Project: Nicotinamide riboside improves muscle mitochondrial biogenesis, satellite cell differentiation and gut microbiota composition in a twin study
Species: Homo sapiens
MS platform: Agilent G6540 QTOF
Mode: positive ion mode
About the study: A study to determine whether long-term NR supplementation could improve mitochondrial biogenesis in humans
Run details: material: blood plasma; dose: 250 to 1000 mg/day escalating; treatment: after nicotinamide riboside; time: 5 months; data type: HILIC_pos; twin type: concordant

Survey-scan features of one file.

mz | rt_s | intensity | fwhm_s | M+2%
316.319 | 564 | 4.0e2 | 12 | -
225.130 | 565 | 5.2e2 | 12 | -
273.253 | 565 | 3.9e2 | 21 | -
336.324 | 565 | 8.1e2 | 27 | -
239.080 | 565 | 3.7e2 | 16 | -
584.467 | 566 | 5.3e2 | 2 | -
340.350 | 566 | 4.1e2 | 14 | -
123.085 | 567 | 7.6e2 | 19 | -
675.675 | 568 | 5.5e2 | 54 | -
148.111 | 568 | 5.4e2 | 4 | -
176.082 | 568 | 4.0e2 | 9 | -
142.097 | 568 | 5.9e2 | 20 | -
284.297 | 568 | 4.4e2 | 9 | -
129.102 | 569 | 4.8e2 | 10 | -
565.565 | 569 | 4.2e2 | 20 | -
284.294 | 570 | 5.5e2 | 9 | -
408.371 | 570 | 5.4e2 | 6 | -
147.056 | 570 | 4.4e2 | 9 | -
214.253 | 571 | 4.3e2 | 4 | -
369.385 | 571 | 3.9e2 | 11 | -
124.039 | 571 | 6.5e2 | 10 | -
393.288 | 571 | 4.7e2 | 21 | -
239.149 | 572 | 5.4e2 | 15 | -
172.956 | 574 | 4.4e2 | 33 | -
272.235 | 574 | 4.4e2 | 12 | -
226.160 | 574 | 5.1e2 | 18 | -
212.146 | 575 | 5.3e2 | 7 | -
614.484 | 575 | 4.5e2 | 9 | -
177.957 | 576 | 6.9e2 | 16 | -
193.929 | 576 | 5.2e2 | 12 | -
556.441 | 576 | 4.5e2 | 40 | -
161.070 | 576 | 4.0e2 | 7 | -
90.935 | 576 | 3.7e2 | 10 | -
237.233 | 576 | 7.6e2 | 23 | -
419.315 | 577 | 4.7e2 | 22 | -
244.191 | 577 | 9.7e2 | 6 | -
310.308 | 577 | 6.6e2 | 7 | -
340.350 | 577 | 4.2e2 | 13 | -
199.142 | 577 | 3.9e2 | 10 | -
139.050 | 579 | 5.2e2 | 8 | -
